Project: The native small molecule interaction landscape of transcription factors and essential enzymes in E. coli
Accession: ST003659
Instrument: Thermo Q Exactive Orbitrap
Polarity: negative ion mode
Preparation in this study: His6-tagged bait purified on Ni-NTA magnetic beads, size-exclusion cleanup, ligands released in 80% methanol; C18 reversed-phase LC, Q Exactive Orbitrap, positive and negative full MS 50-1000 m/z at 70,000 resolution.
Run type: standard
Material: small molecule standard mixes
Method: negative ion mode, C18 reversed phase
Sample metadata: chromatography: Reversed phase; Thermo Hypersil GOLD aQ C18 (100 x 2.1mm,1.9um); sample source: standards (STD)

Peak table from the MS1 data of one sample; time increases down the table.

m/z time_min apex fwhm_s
506.823 3.53 1.8e5 83
336.907 3.53 1.7e5 83
478.829 3.53 1.3e5 82
311.975 3.53 1.2e5 16
248.924 3.55 2.3e6 115
234.945 3.55 6.4e5 89
224.938 3.55 5.4e5 172
280.896 3.55 1.7e5 134
295.137 3.55 1.3e5 11
293.140 3.58 1.5e5 10
201.113 3.63 1.5e5 6
596.965 3.65 6.7e6 6
228.160 3.65 2.4e5 5
341.143 3.70 1.6e5 38
362.905 3.72 2.9e5 117
220.965 3.74 1.4e5 80
265.148 3.75 8.8e5 10
215.051 3.75 2.8e5 7
299.056 3.75 2.4e5 11
404.861 3.75 1.7e5 97
348.925 3.75 1.2e5 88
410.854 3.77 3.7e5 114
297.153 3.79 1.9e6 11
217.144 3.79 1.5e5 5
352.883 3.79 1.4e5 128
378.882 3.80 8.4e5 98
244.044 3.80 3.1e5 5
242.028 3.82 1.5e5 37
213.149 3.86 1.2e6 6
597.184 3.86 3.9e5 13
281.108 3.87 3.6e5 15
210.959 3.87 1.9e5 106
396.874 3.87 1.6e5 75
242.176 3.89 2.4e6 5
305.082 3.89 7.6e5 6
326.129 3.89 2.1e5 5
225.149 3.89 1.9e5 5
213.055 3.91 2.3e5 7
285.040 3.92 3.1e6 48
253.083 3.92 2.1e5 7
246.962 3.92 2.0e5 100
208.960 3.92 1.9e5 206
311.169 3.94 4.5e6 13
368.227 3.96 5.7e5 17
299.186 3.96 2.6e5 8
367.224 4.01 2.8e6 17
423.145 4.01 1.5e5 16
480.845 4.01 1.5e5 73
371.150 4.02 4.0e6 9
234.981 4.02 9.0e5 5
227.165 4.02 2.8e5 8
497.182 4.02 2.0e5 17
455.102 4.02 1.5e5 10
223.028 4.04 8.6e5 5
262.939 4.04 7.2e5 107
239.059 4.04 3.2e5 5
248.960 4.04 1.7e5 81
329.175 4.04 1.2e5 5
269.176 4.07 1.3e5 18
325.184 4.09 5.1e6 12
207.138 4.09 6.9e5 5
364.902 4.09 2.2e5 94
211.133 4.09 1.8e5 9
402.006 4.11 2.3e5 5
215.165 4.11 1.9e5 6
311.974 4.12 8.9e5 4
239.128 4.14 3.9e5 4
192.115 4.14 2.7e5 5
195.138 4.14 2.5e5 4
293.176 4.16 5.5e6 5
221.154 4.16 2.1e6 5
236.105 4.16 1.9e6 5
423.133 4.16 5.9e5 5
220.146 4.16 5.0e5 5
377.128 4.16 3.6e5 5
283.191 4.16 3.5e5 7
507.085 4.16 2.1e5 5
320.057 4.16 1.3e5 5
238.954 4.17 3.8e5 132
309.170 4.17 1.5e5 10
273.066 4.19 2.7e5 5
321.113 4.20 4.4e5 10
326.901 4.22 2.0e5 202
339.199 4.25 2.7e6 18
250.920 4.25 2.5e5 132
451.144 4.27 7.6e5 7
474.850 4.27 2.3e5 104
187.039 4.27 1.8e5 6
263.129 4.27 1.7e5 6
260.941 4.29 5.4e5 163
376.919 4.29 1.5e5 91
194.081 4.29 1.4e5 4
276.919 4.30 4.3e6 181
229.180 4.30 2.8e5 6
280.912 4.30 2.0e5 150
270.207 4.30 1.2e5 5
653.301 4.34 1.8e5 12
266.890 4.34 1.4e5 61
446.869 4.34 1.3e5 90
307.077 4.35 3.3e5 6
380.877 4.35 2.1e5 95
373.184 4.37 8.9e6 5
392.896 4.37 4.0e5 123
239.067 4.37 2.9e5 6
397.107 4.37 2.6e5 7
310.924 4.37 2.1e5 164
255.196 4.39 1.8e6 7
424.869 4.39 2.9e5 98
308.891 4.39 2.1e5 203
313.238 4.39 1.3e5 27
341.233 4.40 2.9e5 9
289.086 4.42 3.8e5 7
208.097 4.42 2.6e5 5
241.180 4.42 1.7e5 13
391.081 4.44 1.2e5 6
475.237 4.45 1.8e6 5
783.577 4.45 1.1e6 4
605.195 4.45 6.4e5 5
735.152 4.45 3.1e5 5
461.257 4.45 2.1e5 5
623.205 4.45 2.1e5 6
559.286 4.45 2.0e5 4
577.199 4.45 2.0e5 5
511.213 4.45 1.4e5 6
466.321 4.45 1.3e5 4
391.285 4.47 6.0e7 5
437.290 4.47 6.2e6 5
521.242 4.47 4.2e6 5
157.122 4.47 3.3e6 6
453.302 4.47 1.6e6 5
651.200 4.47 1.4e6 5
287.081 4.47 8.3e5 6
487.272 4.47 8.2e5 5
505.265 4.47 5.1e5 5
467.317 4.47 5.1e5 5
452.305 4.47 4.8e5 5
417.038 4.47 3.9e5 6
753.388 4.47 3.4e5 7
459.272 4.47 3.4e5 5
635.223 4.47 3.1e5 5
781.158 4.47 2.9e5 5
501.288 4.47 2.2e5 6
273.102 4.47 2.2e5 5
409.295 4.47 2.0e5 4
276.954 4.47 1.8e5 83
707.383 4.47 1.7e5 5
389.043 4.47 1.6e5 7
883.345 4.47 1.5e5 5
669.436 4.47 1.4e5 5
381.238 4.47 1.3e5 8
719.176 4.47 1.3e5 4
589.230 4.47 1.2e5 4
263.097 4.48 2.2e5 97
257.212 4.48 1.4e5 9
243.159 4.50 4.4e5 33
245.106 4.50 1.4e5 10
350.934 4.50 1.3e5 11
277.144 4.51 9.4e7 9
407.101 4.51 9.3e6 8
537.059 4.51 3.4e6 8
393.122 4.51 2.0e6 9
391.124 4.51 1.0e6 8
509.064 4.51 1.0e6 11
259.086 4.51 9.1e5 9
521.081 4.51 8.5e5 8
345.131 4.51 7.6e5 9
639.248 4.51 6.0e5 6
475.089 4.51 4.8e5 9
213.605 4.51 3.8e5 9
639.022 4.51 3.1e5 10
769.205 4.51 3.1e5 6
379.107 4.51 2.8e5 11
248.971 4.51 2.4e5 9
379.143 4.51 2.3e5 10
397.073 4.51 2.3e5 8
651.040 4.51 2.2e5 9
411.094 4.51 2.1e5 9
493.087 4.51 1.9e5 9
625.268 4.51 1.9e5 6
605.047 4.51 1.8e5 11
243.108 4.51 1.6e5 9
768.980 4.51 1.5e5 8
507.102 4.51 1.5e5 10
205.159 4.51 1.4e5 9
541.052 4.51 1.4e5 10
623.045 4.51 1.3e5 8
218.030 4.51 1.3e5 11
670.991 4.51 1.3e5 8
233.154 4.53 9.4e5 11
667.017 4.53 6.1e5 9
425.102 4.53 2.4e5 10
796.975 4.53 2.0e5 8
243.196 4.53 1.8e5 6
527.030 4.53 1.3e5 8
717.000 4.53 1.3e5 8
800.951 4.53 1.2e5 9
269.212 4.56 3.7e5 8
311.222 4.58 1.9e5 16
490.829 4.59 4.8e5 94
620.783 4.61 1.8e5 77
522.800 4.61 1.7e5 113
325.238 4.63 3.0e5 8
271.227 4.64 1.3e5 9
225.149 4.64 1.3e5 33
605.212 4.66 2.1e5 6
473.282 4.66 2.0e5 21
407.279 4.68 5.7e7 6
537.237 4.68 5.3e6 6
491.232 4.68 2.1e6 6
667.195 4.68 1.6e6 6
621.189 4.68 1.1e6 6
815.567 4.68 1.1e6 4
521.259 4.68 5.0e5 6
453.285 4.68 4.9e5 6
797.153 4.68 4.0e5 6
475.267 4.68 4.0e5 6
751.147 4.68 3.5e5 6
475.253 4.68 3.2e5 6
575.184 4.68 2.7e5 6
651.218 4.68 2.6e5 5
443.256 4.68 2.4e5 5
899.518 4.68 2.3e5 4
503.267 4.68 2.0e5 5
445.227 4.68 1.9e5 5
559.220 4.68 1.7e5 5
527.208 4.68 1.6e5 5
881.105 4.68 1.6e5 5
735.175 4.68 1.4e5 6
783.119 4.68 1.4e5 5
705.142 4.68 1.3e5 5
781.176 4.68 1.2e5 5
257.175 4.69 4.3e5 7
605.225 4.69 1.6e5 4
250.063 4.71 1.7e5 7
501.133 4.73 3.0e5 8
171.138 4.76 2.5e6 6
301.096 4.76 5.6e5 6
431.054 4.76 3.0e5 6
410.869 4.77 1.3e5 110
277.922 4.79 2.1e5 178
512.962 4.82 1.2e5 4
406.876 4.84 2.1e6 134
390.899 4.84 5.8e5 132
340.916 4.84 1.8e5 256
244.963 4.84 1.5e5 86
534.818 4.85 1.8e5 110
269.212 4.89 5.0e5 18
383.280 4.92 2.1e5 11
297.243 4.94 1.4e6 8
422.870 4.94 3.4e5 128
250.144 4.95 3.2e5 6
381.113 4.95 1.5e5 7
439.118 4.97 1.3e5 7
271.227 4.99 2.9e5 11
554.826 4.99 1.4e5 108
600.777 4.99 1.3e5 79
438.848 5.00 1.3e6 140
636.780 5.00 3.7e5 89
664.776 5.02 1.6e5 76
299.258 5.02 1.5e5 9
638.776 5.02 1.2e5 100
199.169 5.04 6.3e5 9
474.864 5.04 3.3e5 123
796.750 5.04 1.9e5 63
315.112 5.05 2.5e5 6
185.153 5.07 1.2e6 6
552.827 5.07 2.8e5 102
467.300 5.07 2.2e5 5
445.069 5.07 1.5e5 6
666.794 5.08 3.9e5 83
311.258 5.13 3.5e5 8
339.232 5.13 1.9e5 4
391.285 5.15 4.1e7 6
521.242 5.15 3.9e6 6
651.200 5.15 1.6e6 6
475.237 5.15 1.1e6 6
605.195 5.15 5.9e5 6
781.158 5.15 5.1e5 5
459.272 5.15 3.3e5 5
505.265 5.15 3.0e5 6
635.222 5.15 2.6e5 5
735.152 5.15 2.4e5 6
783.577 5.15 2.0e5 4
459.259 5.15 2.0e5 6
437.289 5.15 1.9e5 8
283.227 5.15 1.8e5 11
589.216 5.15 1.7e5 5
911.116 5.15 1.5e5 7
589.231 5.15 1.4e5 6
719.187 5.15 1.3e5 6
511.213 5.15 1.2e5 5
765.181 5.15 1.2e5 5
865.110 5.15 1.2e5 5
367.284 5.16 3.1e5 8
593.160 5.16 2.7e5 12
313.274 5.20 1.2e5 8
219.175 5.28 2.5e5 7
213.185 5.29 7.9e5 12
536.834 5.31 1.2e6 108
540.827 5.33 1.4e5 76
522.852 5.36 1.8e5 117
295.227 5.36 1.3e5 20
199.169 5.37 5.6e6 7
329.128 5.37 1.1e6 7
459.085 5.37 6.6e5 7
589.043 5.37 2.2e5 7
443.108 5.37 1.3e5 6
439.850 5.37 1.2e5 112
338.918 5.39 3.8e5 128
223.028 5.39 2.0e5 5
297.243 5.42 8.3e5 27
419.243 5.42 7.8e5 6
245.190 5.44 1.5e5 6
299.259 5.45 6.6e5 9
520.812 5.45 3.1e5 79
425.327 5.45 2.1e5 11
537.837 5.47 1.2e5 92
339.290 5.52 1.3e6 9
188.971 5.57 3.0e5 143
341.305 5.57 1.2e5 9
354.896 5.58 6.4e5 137
652.758 5.58 4.5e5 109
225.185 5.60 1.4e5 11
516.825 5.60 1.4e5 113
395.316 5.60 1.3e5 15
420.891 5.62 9.9e5 142
568.805 5.62 7.4e5 116
550.849 5.62 4.4e5 123
604.824 5.62 2.4e5 105
680.810 5.62 1.9e5 97
413.326 5.62 1.5e5 13
590.788 5.62 1.4e5 109
585.791 5.62 1.2e5 73
213.185 5.68 1.8e6 7
343.143 5.68 3.2e5 7
473.101 5.70 1.5e5 9
299.201 5.71 6.3e5 6
409.332 5.71 2.3e5 9
241.217 5.73 9.2e5 11
353.306 5.73 3.2e5 9
549.853 5.73 2.5e5 94
532.873 5.75 1.7e5 100
926.689 5.75 1.3e5 72
720.747 5.76 1.4e5 85
512.822 5.78 1.9e5 81
305.917 5.83 1.8e6 127
629.808 5.83 1.5e5 66
455.833 5.84 5.2e5 101
954.702 5.84 2.4e5 74
695.790 5.84 2.0e5 83
938.726 5.84 1.2e5 37
278.914 5.86 7.6e5 149
408.872 5.86 5.6e5 132
668.789 5.86 2.6e5 94
808.767 5.88 2.6e5 83
434.871 5.89 1.2e7 109
418.894 5.89 3.0e6 126
308.906 5.89 1.4e6 132
306.918 5.89 6.5e5 123
484.853 5.89 3.5e5 109
538.829 5.89 3.4e5 99
422.885 5.89 2.4e5 142
169.437 5.89 1.7e5 130
376.878 5.89 1.6e5 187
312.904 5.89 1.3e5 102
564.829 5.91 3.9e6 89
694.787 5.91 1.4e6 83
438.864 5.91 7.9e5 104
318.929 5.91 5.6e5 115
448.887 5.91 3.2e5 87
568.822 5.91 2.4e5 78
447.844 5.91 2.1e5 95
489.827 5.91 1.9e5 76
554.802 5.91 1.9e5 80
578.844 5.91 1.3e5 81
548.851 5.92 1.1e6 98
825.748 5.92 1.4e5 74
759.766 5.92 1.2e5 49
467.373 5.96 1.7e5 16
227.201 5.97 1.4e7 8
357.159 5.97 1.8e6 8
487.116 5.97 1.0e6 9
617.074 5.97 3.5e5 8
471.139 5.97 1.8e5 7
341.181 5.97 1.4e5 6
747.032 5.97 1.3e5 7
425.146 5.99 1.2e5 8
452.864 6.05 1.5e6 143
582.821 6.05 1.1e6 121
824.745 6.05 7.9e5 80
565.832 6.05 4.4e5 87
678.809 6.05 3.6e5 85
650.795 6.05 1.9e5 82
633.820 6.05 1.8e5 88
304.913 6.07 2.9e7 131
892.732 6.07 2.5e5 68
305.926 6.07 1.6e5 135
698.780 6.07 1.6e5 77
456.857 6.07 1.2e5 103
381.337 6.08 1.2e6 11
